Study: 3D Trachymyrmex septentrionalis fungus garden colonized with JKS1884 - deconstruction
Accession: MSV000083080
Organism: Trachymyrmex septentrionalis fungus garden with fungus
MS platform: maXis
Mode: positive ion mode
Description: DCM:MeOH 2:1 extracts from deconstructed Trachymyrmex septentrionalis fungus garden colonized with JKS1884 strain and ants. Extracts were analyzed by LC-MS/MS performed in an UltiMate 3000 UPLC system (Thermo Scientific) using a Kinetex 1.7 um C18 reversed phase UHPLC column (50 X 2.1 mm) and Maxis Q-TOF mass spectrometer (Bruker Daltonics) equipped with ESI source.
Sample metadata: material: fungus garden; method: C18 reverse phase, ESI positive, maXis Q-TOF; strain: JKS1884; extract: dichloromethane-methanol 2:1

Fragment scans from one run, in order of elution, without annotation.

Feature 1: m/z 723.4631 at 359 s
|mass/charge|Abund|
|:---|:---|
|128.0690|599|
|201.1614|602|
|211.1446|1110|
|215.1759|1630|
|256.1283|7065|
|257.1277|1163|
|271.1310|840|
|284.1596|1427|
|324.2275|2664|
|325.2312|612|
|341.2190|697|
|369.2125|10000|
|370.2137|2175|
|381.2214|496|
|383.2253|569|
|384.2149|593|
|409.2796|3528|
|410.2837|1074|
|454.2653|5513|
|455.2652|1565|
|692.4366|853|
|693.4363|407|

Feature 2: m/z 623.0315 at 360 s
|mass/charge|Abund|
|:---|:---|
|183.1471|597|
|204.9734|561|
|211.1442|1711|
|269.9357|488|
|289.9443|758|
|324.2264|1970|
|331.9547|897|
|351.9602|819|
|353.9528|576|
|373.9636|475|
|393.9696|2040|
|409.2797|768|
|413.9760|1362|
|415.9708|1270|
|455.9861|1956|
|475.9928|2096|
|477.9883|3868|
|478.9852|490|
|540.0065|10000|
|541.0100|699|
|558.0183|2704|
|623.0320|9532|

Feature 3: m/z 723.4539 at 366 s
|mass/charge|Abund|
|:---|:---|
|128.0715|840|
|211.1440|1080|
|215.1750|2766|
|257.1125|9087|
|258.1162|1259|
|271.1278|815|
|281.1336|459|
|284.1592|2487|
|324.2270|3638|
|325.2317|587|
|342.2009|1785|
|369.2119|5527|
|370.1970|10000|
|371.1991|2231|
|384.2129|804|
|409.2787|5957|
|410.2806|1527|
|411.2717|786|
|455.2487|8022|
|456.2511|2017|
|692.4332|1522|
|693.4371|468|

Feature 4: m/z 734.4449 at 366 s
|mass/charge|Abund|
|:---|:---|
|215.1752|4929|
|216.1785|704|
|257.1127|7085|
|258.1153|810|
|270.1443|1830|
|271.1304|783|
|284.1610|1247|
|324.2280|1454|
|342.2014|1362|
|369.2121|2749|
|370.1964|10000|
|371.1977|2174|
|383.2263|1761|
|384.2241|834|
|409.2791|1855|
|410.2819|1245|
|455.2484|8721|
|456.2518|2096|
|468.2811|1113|
|469.2699|1001|
|645.4306|4380|
|646.4312|1759|

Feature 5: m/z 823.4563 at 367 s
|mass/charge|Abund|
|:---|:---|
|206.1277|6631|
|215.1792|1147|
|256.1357|1046|
|257.1132|10000|
|258.1202|1534|
|270.1425|1714|
|271.1331|1940|
|303.1192|2294|
|335.2196|3823|
|342.2002|1906|
|353.2184|1068|
|369.2140|1927|
|370.1952|5801|
|371.1981|2136|
|383.2242|1051|
|384.2160|1467|
|455.2485|4705|
|509.2541|1630|
|509.3277|1360|
|510.2466|1276|
|515.2870|1028|
|563.3345|1248|

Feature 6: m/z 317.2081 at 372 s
|mass/charge|Abund|
|:---|:---|
|95.0722|564|
|105.0732|739|
|109.0684|856|
|110.1045|720|
|122.1083|593|
|133.1029|1721|
|134.1083|856|
|137.0966|564|
|147.1167|1070|
|160.0743|545|
|161.1275|632|
|171.1173|1420|
|173.1408|691|
|187.1079|720|
|197.1291|992|
|206.0859|555|
|215.1807|1196|
|243.2093|885|
|249.1483|652|
|297.0694|545|
|312.0999|632|
|317.2057|10000|

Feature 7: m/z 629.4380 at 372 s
|mass/charge|Abund|
|:---|:---|
|207.0986|1133|
|208.1030|136|
|317.2081|10000|
|318.2121|1952|
|319.2125|274|
|335.2196|179|

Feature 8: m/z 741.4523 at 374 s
|mass/charge|Abund|
|:---|:---|
|142.0853|927|
|215.1758|4578|
|216.1775|915|
|257.1133|875|
|271.1281|8770|
|272.1323|1249|
|284.1595|624|
|324.2267|1186|
|328.1866|570|
|356.2177|1230|
|369.2113|2368|
|370.1971|899|
|384.2118|10000|
|385.2145|2380|
|409.2806|1561|
|455.2447|786|
|469.2649|9893|
|470.2680|2776|
|471.2686|421|
|553.3411|435|
|645.4304|4944|
|646.4345|2137|

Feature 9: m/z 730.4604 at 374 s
|mass/charge|Abund|
|:---|:---|
|142.0862|959|
|211.1450|1348|
|215.1755|3420|
|257.1136|1104|
|271.1286|10000|
|272.1320|1521|
|284.1597|2373|
|324.2274|3740|
|325.2301|659|
|356.2174|1277|
|369.2128|6377|
|370.2078|1490|
|384.2119|9189|
|385.2156|2032|
|409.2799|6572|
|410.2825|1627|
|455.2497|850|
|469.2651|8208|
|470.2685|2014|
|623.4523|577|
|692.4355|1519|
|693.4376|558|

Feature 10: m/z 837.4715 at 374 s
|mass/charge|Abund|
|:---|:---|
|142.0864|1444|
|185.0988|469|
|215.1759|458|
|243.1348|357|
|257.1112|479|
|266.1505|386|
|271.1274|10000|
|272.1311|1354|
|284.1577|865|
|310.1721|346|
|328.1860|504|
|356.2178|1420|
|357.2133|442|
|369.2112|1237|
|370.2025|552|
|383.2260|539|
|384.2119|7642|
|385.2140|1437|
|386.2193|504|
|455.2422|422|
|469.2660|5166|
|470.2675|1417|

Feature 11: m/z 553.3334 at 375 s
|mass/charge|Abund|
|:---|:---|
|101.0739|1558|
|106.0505|482|
|128.0705|743|
|129.0752|455|
|133.1039|363|
|149.1294|360|
|161.0967|261|
|183.1151|297|
|208.0553|353|
|228.1356|353|
|242.1500|1066|
|242.2850|294|
|256.1294|10000|
|257.1347|1010|
|271.1328|353|
|295.1902|264|
|317.2051|264|
|323.2070|419|
|324.1981|551|
|369.2106|2168|
|370.2114|1003|
|468.2796|366|

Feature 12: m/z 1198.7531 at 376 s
|mass/charge|Abund|
|:---|:---|
|126.1048|168|
|135.0786|237|
|146.0927|156|
|242.1502|212|
|257.1291|158|
|317.2097|391|
|339.1872|258|
|353.1701|181|
|384.2125|271|
|387.2014|173|
|472.2744|175|
|483.2866|422|
|484.2998|179|
|485.2688|229|
|511.3255|181|
|568.3323|1477|
|569.3426|576|
|570.3481|195|
|856.4969|173|
|999.5783|166|
|1196.7389|183|
|1198.7534|10000|

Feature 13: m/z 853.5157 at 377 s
|mass/charge|Abund|
|:---|:---|
|256.1297|2627|
|296.2006|2817|
|355.1962|4556|
|356.1975|2147|
|369.2103|2010|
|381.2485|2832|
|409.2789|2194|
|440.2484|10000|
|441.2498|2810|
|442.2694|1439|
|469.2654|1881|
|509.3086|1790|
|537.2303|1356|
|568.3132|1577|
|612.4086|9893|
|613.4130|3267|
|626.4164|1766|
|653.3647|3213|
|654.3613|2467|
|666.4251|1493|
|724.4028|1637|
|809.4561|3015|

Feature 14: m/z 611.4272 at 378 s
|mass/charge|Abund|
|:---|:---|
|183.1498|3611|
|184.1536|435|
|197.1266|1287|
|201.1597|2422|
|202.1617|302|
|211.1441|10000|
|212.1479|2186|
|215.1763|521|
|296.1961|1664|
|296.2286|419|
|297.2031|585|
|310.2140|1331|
|311.2153|433|
|317.2070|5200|
|318.2123|739|
|324.2267|9990|
|325.2313|1337|
|326.2375|432|
|381.2510|417|
|395.2690|462|
|409.2819|3071|
|410.2844|789|

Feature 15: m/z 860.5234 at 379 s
|mass/charge|Abund|
|:---|:---|
|184.0730|812|
|256.1279|1644|
|296.1964|1960|
|355.1956|4370|
|356.2005|1047|
|381.2482|2922|
|382.2525|805|
|440.2488|8955|
|441.2516|2297|
|442.2632|1843|
|509.3056|1666|
|568.3085|1600|
|612.4062|10000|
|613.4088|3425|
|666.4193|1021|
|667.3767|7363|
|668.3813|2450|
|669.3905|917|
|738.4138|2079|
|739.4183|783|
|823.4686|2554|
|824.4688|1165|

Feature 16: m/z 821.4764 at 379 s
|mass/charge|Abund|
|:---|:---|
|102.0559|406|
|142.0868|880|
|169.0964|677|
|215.1360|290|
|240.1693|252|
|243.1363|268|
|257.1102|461|
|268.1649|2045|
|271.1281|10000|
|272.1299|1218|
|273.1358|253|
|328.1831|393|
|353.2185|1508|
|354.2190|312|
|356.2177|1092|
|370.1956|703|
|384.2119|8135|
|385.2144|1808|
|455.2481|421|
|469.2634|3872|
|470.2682|1094|
|471.2689|382|

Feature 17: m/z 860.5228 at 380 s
|mass/charge|Abund|
|:---|:---|
|256.1280|2393|
|296.1971|2072|
|355.1964|6211|
|356.2011|1179|
|381.2491|3652|
|382.2521|899|
|440.2490|10000|
|441.2509|2529|
|442.2635|2159|
|509.3075|2000|
|568.3087|1915|
|612.4061|8691|
|613.4094|2686|
|626.4234|1907|
|653.3629|969|
|666.4161|1109|
|667.3760|6138|
|668.3823|2104|
|669.3903|886|
|738.4149|1859|
|823.4669|2169|
|824.4707|1021|

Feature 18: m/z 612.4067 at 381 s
|mass/charge|Abund|
|:---|:---|
|114.0913|146|
|183.1491|985|
|201.1611|401|
|211.1456|2289|
|212.1479|265|
|214.1546|223|
|215.1760|642|
|237.1576|185|
|270.1464|854|
|295.2129|158|
|296.1963|1633|
|297.1965|203|
|317.2074|10000|
|318.2092|1791|
|319.2171|255|
|324.2264|1071|
|381.2490|642|
|383.2243|446|
|409.2831|356|
|482.2928|149|
|493.2884|172|
|605.8698|237|

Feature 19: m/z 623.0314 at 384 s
|mass/charge|Abund|
|:---|:---|
|183.1497|585|
|211.1439|1783|
|289.9420|870|
|324.2282|1448|
|331.9549|973|
|351.9608|838|
|353.9561|576|
|393.9695|2135|
|409.2791|672|
|413.9766|1373|
|415.9707|1546|
|455.9871|1996|
|457.9868|547|
|475.9926|1936|
|477.9883|3369|
|478.9857|612|
|540.0065|10000|
|541.0143|908|
|558.0151|3142|
|619.3997|1055|
|620.4045|1363|
|623.0332|7671|

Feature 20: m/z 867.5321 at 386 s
|mass/charge|Abund|
|:---|:---|
|256.1284|1980|
|296.1963|1744|
|355.1970|4976|
|356.2010|843|
|381.2496|3225|
|382.2526|853|
|440.2499|8530|
|441.2520|2407|
|442.2631|2013|
|454.2636|993|
|509.3075|1876|
|568.3063|1494|
|612.4102|801|
|626.4227|10000|
|627.4266|3228|
|666.4189|1390|
|667.3774|6602|
|668.3797|2302|
|669.3917|1055|
|738.4158|1915|
|823.4686|2783|
|824.4708|1166|

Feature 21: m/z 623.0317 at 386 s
|mass/charge|Abund|
|:---|:---|
|183.1500|1651|
|211.1431|2670|
|289.9421|687|
|296.1972|3070|
|324.2280|1729|
|331.9533|1476|
|351.9604|1240|
|381.2495|1759|
|393.9699|2910|
|409.2804|833|
|413.9750|1728|
|415.9725|1326|
|455.9856|2213|
|457.9843|893|
|475.9934|2784|
|477.9888|4546|
|540.0070|10000|
|541.0062|1401|
|558.0179|3725|
|619.4051|1031|
|620.4088|1445|
|623.0309|8775|

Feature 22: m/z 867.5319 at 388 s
|mass/charge|Abund|
|:---|:---|
|256.1288|3335|
|296.1964|2781|
|355.1961|6777|
|356.2008|1431|
|381.2484|4458|
|382.2506|1129|
|440.2490|10000|
|441.2515|2469|
|442.2641|2710|
|454.2643|3481|
|509.3067|2480|
|568.3083|1538|
|612.4074|1740|
|626.4232|8691|
|627.4271|3154|
|666.4173|1318|
|667.3771|7012|
|668.3787|2571|
|669.3881|1058|
|738.4146|2106|
|823.4691|2295|
|824.4743|1039|

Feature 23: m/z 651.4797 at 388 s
|mass/charge|Abund|
|:---|:---|
|165.0863|164|
|166.0965|440|
|176.1196|179|
|177.1245|3154|
|178.1280|407|
|195.0996|456|
|195.1336|571|
|207.0990|10000|
|208.1022|1170|
|221.1142|174|
|247.0844|134|
|261.2185|102|
|319.2251|712|
|320.2267|203|
|333.2035|737|
|334.2090|416|
|335.2145|204|
|337.2337|7559|
|338.2381|1625|
|339.2430|215|
|353.1971|111|

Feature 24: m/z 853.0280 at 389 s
|mass/charge|Abund|
|:---|:---|
|256.1293|2693|
|296.1971|3354|
|355.1982|5293|
|381.2484|5029|
|382.2508|1221|
|426.2712|1813|
|440.2496|7520|
|441.2531|2192|
|454.2663|1107|
|509.3071|2407|
|568.3098|1288|
|612.4086|2257|
|613.4128|919|
|626.4230|10000|
|627.4241|3376|
|650.4241|1102|
|653.3613|5420|
|654.3693|1575|
|667.3770|1292|
|724.3997|2209|
|809.4497|2913|
|810.4590|1309|

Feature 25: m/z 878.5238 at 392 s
|mass/charge|Abund|
|:---|:---|
|184.0738|10000|
|256.1282|2383|
|296.1961|1744|
|355.1968|4468|
|356.2035|1042|
|381.2474|1138|
|440.2480|2290|
|441.2543|1219|
|454.2631|5156|
|455.2690|1707|
|582.3344|782|
|626.4327|2489|
|627.4192|1217|
|634.3826|1081|
|648.4093|4521|
|662.4169|1624|
|667.3714|1963|
|668.3832|857|
|681.3948|927|
|738.4142|1447|
|823.4688|1163|
|824.4662|1259|

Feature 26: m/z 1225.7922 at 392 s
|mass/charge|Abund|
|:---|:---|
|111.0849|256|
|213.1275|256|
|257.1203|224|
|317.0227|241|
|319.2255|398|
|341.1898|247|
|353.2169|331|
|370.2167|232|
|378.1968|259|
|391.1620|238|
|409.2749|456|
|441.2596|273|
|483.3036|293|
|484.2974|238|
|499.2439|224|
|568.3398|296|
|581.3445|238|
|659.4207|227|
|768.4422|232|
|813.3870|224|
|822.4818|267|
|1225.7926|10000|

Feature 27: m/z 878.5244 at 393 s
|mass/charge|Abund|
|:---|:---|
|184.0733|10000|
|211.1421|912|
|256.1278|2056|
|296.1959|1628|
|355.1988|2305|
|369.2126|3037|
|381.2484|1370|
|440.2523|2026|
|442.2652|2404|
|454.2677|6978|
|455.2643|2366|
|509.3088|919|
|564.3409|961|
|582.3165|1157|
|626.4243|3989|
|627.4269|1699|
|648.4075|2615|
|649.4084|1100|
|667.3800|1445|
|681.3943|1942|
|682.3920|1058|
|823.4709|983|

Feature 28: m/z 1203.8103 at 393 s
|mass/charge|Abund|
|:---|:---|
|270.1425|1376|
|271.1492|325|
|319.2109|274|
|325.2338|301|
|341.2138|234|
|383.2284|2257|
|384.2301|890|
|397.2460|242|
|409.2816|1065|
|410.2859|274|
|423.2983|254|
|482.2820|226|
|496.3105|3542|
|497.3119|1827|
|498.2958|264|
|567.3483|703|
|568.3533|364|
|581.3625|10000|
|582.3677|4739|
|583.3653|841|
|989.6448|610|
|990.6452|400|

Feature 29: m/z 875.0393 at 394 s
|mass/charge|Abund|
|:---|:---|
|256.1295|1818|
|296.1958|1500|
|355.1964|5059|
|356.1999|959|
|369.2118|765|
|381.2492|2434|
|442.2639|1443|
|454.2653|10000|
|455.2675|2617|
|509.3073|1447|
|582.3230|1089|
|626.4224|7476|
|627.4250|2761|
|648.4040|778|
|666.4213|920|
|667.3783|714|
|669.3918|1060|
|681.3922|4617|
|682.3975|1708|
|752.4343|1168|
|837.4843|1501|
|838.4908|822|

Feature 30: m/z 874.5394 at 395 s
|mass/charge|Abund|
|:---|:---|
|256.1290|2051|
|296.1962|1519|
|355.1974|4956|
|356.2004|1158|
|381.2492|2494|
|442.2645|1129|
|454.2655|10000|
|455.2683|2712|
|509.3058|1312|
|582.3238|1037|
|626.4236|6729|
|627.4266|2708|
|648.4048|846|
|666.4170|724|
|667.3773|676|
|669.3917|975|
|681.3915|4905|
|682.3954|1873|
|752.4327|1366|
|822.5091|642|
|837.4834|1409|
|838.4885|687|

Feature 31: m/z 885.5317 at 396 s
|mass/charge|Abund|
|:---|:---|
|184.0739|3008|
|185.0897|836|
|256.1277|3123|
|296.1996|2277|
|355.1974|4475|
|356.2019|1519|
|369.2134|1576|
|381.2419|1499|
|442.2575|1251|
|454.2633|10000|
|455.2676|1832|
|582.3223|1344|
|626.4199|3933|
|627.4315|1082|
|634.3843|939|
|648.4050|5620|
|649.4069|2825|
|667.3810|1846|
|681.3918|4124|
|682.3958|2332|
|752.4271|1188|
|837.5035|1246|

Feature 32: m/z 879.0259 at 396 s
|mass/charge|Abund|
|:---|:---|
|184.0727|10000|
|256.1271|2218|
|296.1953|1622|
|355.1985|3723|
|356.2003|1836|
|369.2117|2294|
|381.2480|2539|
|440.2477|1416|
|454.2628|9194|
|455.2686|3447|
|456.2670|1122|
|582.3248|1032|
|626.4247|5151|
|627.4304|2238|
|628.4310|1126|
|634.3915|1071|
|648.4050|4526|
|649.4112|2025|
|667.3776|3354|
|681.3917|3105|
|682.3937|1109|
|823.4687|1240|

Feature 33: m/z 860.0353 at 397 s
|mass/charge|Abund|
|:---|:---|
|184.0748|2246|
|256.1313|2246|
|296.1979|2959|
|355.1973|5859|
|356.2042|1013|
|381.2474|5269|
|382.2517|1245|
|426.2698|3000|
|440.2481|2595|
|454.2645|6709|
|455.2667|2178|
|509.3065|2120|
|582.3234|1063|
|626.4203|10000|
|627.4287|3486|
|639.3812|1198|
|650.4218|1079|
|667.3758|4680|
|668.3826|1376|
|738.4163|1838|
|823.4692|2344|
|824.4590|1141|

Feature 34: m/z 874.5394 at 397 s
|mass/charge|Abund|
|:---|:---|
|184.0729|2761|
|256.1282|3611|
|296.1956|2471|
|355.1961|5957|
|356.2004|1357|
|369.2107|2474|
|381.2467|2581|
|440.2505|2341|
|454.2653|10000|
|455.2766|2150|
|468.2808|3708|
|509.3097|2155|
|626.4255|7642|
|627.4255|3101|
|640.4379|1476|
|648.4055|2566|
|649.4115|1453|
|667.3795|2040|
|669.4016|1630|
|681.3962|3579|
|682.3939|1520|
|823.4758|1318|

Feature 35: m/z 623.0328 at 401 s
|mass/charge|Abund|
|:---|:---|
|287.9487|476|
|289.9423|905|
|291.9370|501|
|296.1960|497|
|329.9561|752|
|331.9503|1174|
|349.9672|483|
|351.9586|1081|
|353.9523|641|
|393.9680|1940|
|395.9657|557|
|413.9781|1360|
|415.9753|1479|
|455.9882|2108|
|457.9873|632|
|475.9930|2064|
|477.9905|3717|
|478.9863|679|
|540.0051|9385|
|541.0063|1150|
|558.0139|3181|
|623.0327|10000|

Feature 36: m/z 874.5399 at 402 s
|mass/charge|Abund|
|:---|:---|
|270.1446|2725|
|296.1967|1692|
|369.2124|5093|
|370.2164|1079|
|381.2474|3821|
|442.2650|2056|
|454.2651|9302|
|455.2689|2461|
|468.2815|773|
|509.3062|2224|
|510.3077|692|
|582.3237|1494|
|626.4227|10000|
|627.4280|3320|
|666.4275|951|
|681.3920|7085|
|682.3978|2808|
|683.3984|770|
|737.4527|702|
|752.4319|2078|
|837.4849|2524|
|838.4822|1186|

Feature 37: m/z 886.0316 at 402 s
|mass/charge|Abund|
|:---|:---|
|229.1548|1285|
|246.1820|1429|
|270.1459|1842|
|296.1940|1464|
|369.2107|3687|
|370.2176|1722|
|381.2435|1440|
|454.2664|10000|
|455.2718|2253|
|468.2866|1285|
|509.3050|1151|
|582.3187|1382|
|626.4267|2585|
|627.4170|1515|
|648.4036|8994|
|649.4085|3464|
|650.4152|1455|
|681.3916|5957|
|682.3940|2224|
|752.4222|1949|
|753.4312|1077|
|837.4904|1793|

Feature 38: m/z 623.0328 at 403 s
|mass/charge|Abund|
|:---|:---|
|125.9922|564|
|269.9396|682|
|287.9452|580|
|289.9417|970|
|290.9316|637|
|291.9376|572|
|311.9493|537|
|329.9594|510|
|331.9532|1513|
|351.9601|905|
|352.9415|572|
|393.9704|2274|
|395.9662|547|
|413.9747|1782|
|415.9718|1932|
|455.9863|2261|
|475.9940|2962|
|477.9884|3670|
|540.0065|10000|
|541.0107|1528|
|558.0172|3500|
|623.0320|8920|

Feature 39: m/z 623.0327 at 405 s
|mass/charge|Abund|
|:---|:---|
|204.9755|625|
|269.9345|613|
|289.9424|975|
|292.9236|499|
|311.9490|595|
|331.9569|1352|
|351.9584|795|
|353.9545|569|
|373.9649|599|
|393.9712|2469|
|395.9658|673|
|413.9756|1661|
|415.9757|1419|
|455.9877|1630|
|457.9841|1081|
|475.9952|2723|
|477.9891|4011|
|478.9796|507|
|540.0050|9025|
|541.0106|1145|
|558.0151|3554|
|623.0306|10000|

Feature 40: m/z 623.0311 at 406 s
|mass/charge|Abund|
|:---|:---|
|269.9349|544|
|289.9453|600|
|291.9360|495|
|311.9468|535|
|331.9533|1246|
|351.9605|908|
|353.9554|608|
|373.9669|646|
|393.9721|2072|
|394.9716|465|
|395.9702|441|
|413.9743|1887|
|415.9711|1568|
|455.9882|1773|
|475.9936|2502|
|477.9907|4346|
|478.9919|539|
|540.0061|10000|
|541.0109|811|
|558.0148|2885|
|559.0182|549|
|623.0311|9704|

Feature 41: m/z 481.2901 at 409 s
|mass/charge|Abund|
|:---|:---|
|105.0738|415|
|119.0761|343|
|121.0650|360|
|125.0997|332|
|134.1084|360|
|137.0599|432|
|152.0903|377|
|153.0904|532|
|169.1004|576|
|172.1187|377|
|187.1033|338|
|189.1299|393|
|199.0744|454|
|209.1179|349|
|216.1580|382|
|226.0519|393|
|299.1501|349|
|382.2534|399|
|405.8245|360|
|418.3269|377|
|421.3152|421|
|481.2940|10000|

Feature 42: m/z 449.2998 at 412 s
|mass/charge|Abund|
|:---|:---|
|101.0654|806|
|108.0936|806|
|119.0524|853|
|123.1179|572|
|133.0923|572|
|134.0922|525|
|148.1203|534|
|165.0380|628|
|189.0906|619|
|199.0667|750|
|202.1076|825|
|212.1226|544|
|223.1129|544|
|252.1432|525|
|258.1843|562|
|327.2352|647|
|337.3058|600|
|355.2366|600|
|365.2630|525|
|389.1225|562|
|429.3624|609|
|449.3027|10000|

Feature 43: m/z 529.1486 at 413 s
|mass/charge|Abund|
|:---|:---|
|175.1129|385|
|385.0696|471|
|397.1106|373|
|398.1121|493|
|413.1000|4495|
|414.1051|875|
|429.0916|837|
|439.1196|632|
|440.1214|632|
|441.1058|1735|
|442.1046|610|
|457.0578|423|
|457.1281|9702|
|458.1270|3677|
|459.1353|787|
|467.1093|1490|
|483.1076|641|
|485.1236|10000|
|486.1298|2944|
|487.1322|461|
|527.1348|382|
|529.1497|8081|

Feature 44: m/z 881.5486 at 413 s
|mass/charge|Abund|
|:---|:---|
|184.0736|10000|
|199.1057|1620|
|270.1436|2449|
|369.2152|7437|
|370.2153|1494|
|381.2476|2295|
|383.2355|2115|
|395.2560|1548|
|442.2637|1854|
|454.2649|2340|
|468.2825|8945|
|469.2760|3699|
|509.3073|3250|
|626.4247|7974|
|627.4235|2988|
|640.4477|2268|
|641.4506|1476|
|666.4299|1755|
|681.3858|2089|
|695.4023|3142|
|696.4247|1827|
|851.4996|3403|

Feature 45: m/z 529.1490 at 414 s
|mass/charge|Abund|
|:---|:---|
|284.3297|366|
|397.1030|419|
|413.1013|4648|
|414.1050|1510|
|415.1133|637|
|423.0865|635|
|424.0965|343|
|429.1005|440|
|439.1124|1047|
|440.1228|351|
|441.0984|1388|
|442.0965|451|
|456.1276|407|
|457.1277|9976|
|458.1303|2903|
|459.1341|706|
|467.1120|1521|
|468.1114|361|
|485.1216|10000|
|486.1236|2620|
|487.1277|459|
|529.1472|4700|

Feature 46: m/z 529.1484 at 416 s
|mass/charge|Abund|
|:---|:---|
|143.0848|679|
|212.1566|568|
|229.1971|603|
|284.3313|598|
|385.0764|762|
|395.0842|609|
|412.0831|510|
|413.1008|4023|
|414.0988|926|
|423.0801|1013|
|429.1286|527|
|439.1154|1635|
|440.0880|586|
|441.0884|1388|
|442.1054|797|
|457.1295|10000|
|458.1285|2913|
|467.1115|1107|
|468.1212|1055|
|485.1222|7544|
|486.1251|3704|
|529.1501|5127|

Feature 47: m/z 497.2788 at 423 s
|mass/charge|Abund|
|:---|:---|
|97.1015|183|
|161.0880|219|
|169.0992|171|
|177.0870|183|
|184.0728|350|
|190.9524|215|
|191.1886|213|
|193.1857|191|
|217.0761|201|
|235.0521|189|
|309.1805|177|
|325.2708|206|
|385.1610|461|
|393.2287|171|
|438.2092|171|
|441.2145|4038|
|442.2202|623|
|462.3126|201|
|494.5596|365|
|495.3004|191|
|495.5654|269|
|497.2755|10000|

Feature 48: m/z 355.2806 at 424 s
|mass/charge|Abund|
|:---|:---|
|95.0864|177|
|100.1159|444|
|102.0908|170|
|105.0761|107|
|116.0705|111|
|119.0890|171|
|123.1176|150|
|133.0983|120|
|142.0741|114|
|146.1100|112|
|202.1062|150|
|282.3027|128|
|282.3256|127|
|284.3238|139|
|294.3068|159|
|296.3304|3613|
|297.3304|955|
|311.2935|202|
|338.3758|10000|
|339.3811|1608|
|340.3908|164|
|355.2812|4182|

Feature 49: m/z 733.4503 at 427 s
|mass/charge|Abund|
|:---|:---|
|184.0710|2537|
|195.0973|1453|
|207.1004|3030|
|211.0570|1207|
|263.1261|4375|
|317.2068|1177|
|331.1883|1652|
|335.1441|1096|
|335.2229|1248|
|423.2323|1177|
|435.2366|1892|
|436.2392|1136|
|447.2344|10000|
|448.2368|2413|
|463.2657|1553|
|475.2646|1107|
|487.2618|2220|
|541.3168|1177|
|557.3440|1517|
|575.3524|3440|
|576.3636|2208|
|687.4114|1342|

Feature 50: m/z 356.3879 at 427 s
|mass/charge|Abund|
|:---|:---|
|96.0865|239|
|100.1143|596|
|102.0876|221|
|181.1028|196|
|183.1166|243|
|187.1582|200|
|196.0865|253|
|206.0907|189|
|211.1453|189|
|252.2451|196|
|258.1690|575|
|285.3361|203|
|294.3175|225|
|296.3239|1642|
|297.3345|753|
|298.3364|232|
|311.2904|303|
|338.3766|10000|
|339.3863|1909|
|340.3846|471|
|354.3643|535|
|356.3867|2419|

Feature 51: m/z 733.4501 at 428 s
|mass/charge|Abund|
|:---|:---|
|162.1001|1169|
|184.0740|3879|
|207.0975|2827|
|209.1155|1090|
|263.1265|2212|
|303.1558|1295|
|335.1454|1525|
|349.2061|1304|
|392.2168|1248|
|406.2476|1130|
|447.2353|10000|
|448.2338|3838|
|449.2451|1461|
|457.2176|1146|
|463.2719|1390|
|475.2740|1738|
|487.2615|1588|
|488.2706|1161|
|557.3411|1564|
|559.2853|1493|
|575.3468|1477|
|587.3463|1153|

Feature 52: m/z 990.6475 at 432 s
|mass/charge|Abund|
|:---|:---|
|95.0465|497|
|145.1036|634|
|163.1163|514|
|169.0932|659|
|171.1175|659|
|181.1048|548|
|184.0750|531|
|191.1022|531|
|232.1339|522|
|235.1340|539|
|244.2145|651|
|249.2160|505|
|257.1916|591|
|352.1832|565|
|403.2139|788|
|405.2062|548|
|453.3242|565|
|536.6120|676|
|633.0432|548|
|744.5103|1259|
|930.6265|814|
|990.6494|10000|

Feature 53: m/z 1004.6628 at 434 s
|mass/charge|Abund|
|:---|:---|
|368.2514|84|
|369.2587|60|
|467.3197|71|
|468.3183|64|
|524.3413|83|
|525.3464|110|
|758.5168|615|
|759.5135|206|
|760.5315|53|
|944.6368|152|
|945.6479|67|
|1004.6635|10000|

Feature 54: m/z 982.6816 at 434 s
|mass/charge|Abund|
|:---|:---|
|213.1965|908|
|255.1681|2634|
|256.1721|527|
|270.1782|424|
|270.2175|1721|
|286.2365|661|
|340.2597|3413|
|341.2599|955|
|346.2563|1797|
|368.2529|10000|
|369.2595|2196|
|439.3308|869|
|459.3407|715|
|467.3217|9272|
|468.3253|2346|
|469.3224|538|
|516.3651|779|
|524.3420|8096|
|525.3458|2859|
|637.4281|1990|
|638.4294|696|
|736.5322|769|

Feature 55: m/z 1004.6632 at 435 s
|mass/charge|Abund|
|:---|:---|
|120.0814|109|
|136.0637|102|
|175.1492|108|
|211.1465|105|
|317.2048|108|
|346.2434|118|
|365.1823|109|
|461.2597|108|
|467.3242|124|
|468.3216|222|
|469.3230|109|
|501.3637|109|
|524.3273|131|
|525.3489|187|
|538.3513|151|
|580.3650|113|
|720.4883|161|
|758.5086|751|
|759.5049|255|
|944.6318|206|
|1002.6335|353|
|1004.6650|10000|

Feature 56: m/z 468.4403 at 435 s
|mass/charge|Abund|
|:---|:---|
|102.0932|1615|
|103.0981|264|
|109.1007|131|
|123.1178|505|
|129.1127|131|
|184.1721|165|
|185.1730|124|
|267.2746|139|
|311.2937|6729|
|312.2968|1698|
|313.3044|115|
|328.3195|1355|
|329.3243|298|
|330.3233|113|
|368.3508|10000|
|369.3540|3079|
|370.3571|194|
|394.3693|124|
|412.3801|126|
|468.4391|2751|

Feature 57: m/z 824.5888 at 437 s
|mass/charge|Abund|
|:---|:---|
|144.1031|2795|
|162.1127|2874|
|236.1505|8638|
|260.1515|1644|
|402.2422|2418|
|443.2823|1553|
|481.2949|3252|
|482.2878|2192|
|494.3463|3728|
|495.3521|1608|
|496.3634|3740|
|512.3567|10000|
|513.3600|3398|
|566.3682|2272|
|571.4711|1553|
|678.4610|2156|
|718.4909|1870|
|719.4898|1913|
|756.5743|2710|
|772.5714|7783|
|773.5793|3020|
|788.5599|2375|

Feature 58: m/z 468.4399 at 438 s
|mass/charge|Abund|
|:---|:---|
|102.0941|1191|
|109.1034|354|
|110.1024|298|
|121.0665|250|
|123.1224|269|
|128.1098|331|
|135.1225|354|
|147.1223|438|
|213.0546|295|
|223.1371|302|
|277.2220|308|
|311.2933|6504|
|312.2933|1722|
|328.3186|1259|
|329.3096|331|
|368.3054|285|
|368.3516|10000|
|369.3560|3198|
|370.3538|516|
|465.3297|328|
|466.3056|276|
|468.4402|3425|

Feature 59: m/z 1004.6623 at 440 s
|mass/charge|Abund|
|:---|:---|
|368.2530|65|
|467.3201|65|
|758.5158|413|
|759.5225|219|
|944.6456|113|
|945.6486|70|
|1004.6620|10000|

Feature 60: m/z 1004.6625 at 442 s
|mass/charge|Abund|
|:---|:---|
|149.1341|71|
|169.0891|70|
|173.1148|53|
|195.0985|52|
|215.1416|55|
|271.2229|59|
|339.2814|60|
|361.1380|54|
|368.2536|139|
|369.2503|58|
|441.3307|61|
|468.3241|95|
|469.3376|53|
|520.2658|53|
|521.3240|51|
|631.3806|53|
|758.5160|733|
|759.5157|216|
|760.5213|62|
|944.6298|164|
|945.6782|62|
|1004.6634|10000|

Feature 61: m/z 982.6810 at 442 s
|mass/charge|Abund|
|:---|:---|
|95.0519|781|
|213.1994|1978|
|229.1510|748|
|255.1691|4500|
|261.1432|765|
|270.2133|2042|
|278.2214|830|
|340.2633|2612|
|346.2574|2360|
|368.2504|10000|
|369.2569|2783|
|370.2644|1472|
|383.2702|992|
|399.3265|748|
|439.3358|765|
|467.3222|9414|
|468.3144|1716|
|516.3645|928|
|524.3448|6133|
|525.3470|2100|
|637.4263|1172|
|728.5261|757|

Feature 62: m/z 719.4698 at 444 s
|mass/charge|Abund|
|:---|:---|
|207.0996|2000|
|211.0559|2062|
|223.1301|1875|
|263.1253|3074|
|335.1457|2859|
|351.2126|1902|
|423.2382|3035|
|445.2565|2257|
|447.2340|10000|
|448.2381|2786|
|461.2473|2517|
|462.2522|1908|
|463.2630|2583|
|479.2657|1804|
|557.3490|2676|
|559.3596|3235|
|573.3401|3113|
|575.3561|3782|
|591.3503|7197|
|592.3516|3535|
|631.3860|3059|
|719.4728|2477|

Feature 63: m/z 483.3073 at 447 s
|mass/charge|Abund|
|:---|:---|
|109.1054|404|
|121.1025|259|
|131.0871|306|
|137.0950|353|
|152.1488|259|
|161.1361|321|
|183.1112|407|
|184.0621|376|
|186.1385|259|
|189.1712|274|
|210.2171|270|
|256.3000|768|
|296.3333|263|
|322.3560|270|
|355.2272|419|
|357.2377|5825|
|358.2386|968|
|375.2470|584|
|480.5471|1191|
|481.3018|423|
|481.5493|1121|
|483.3075|10000|
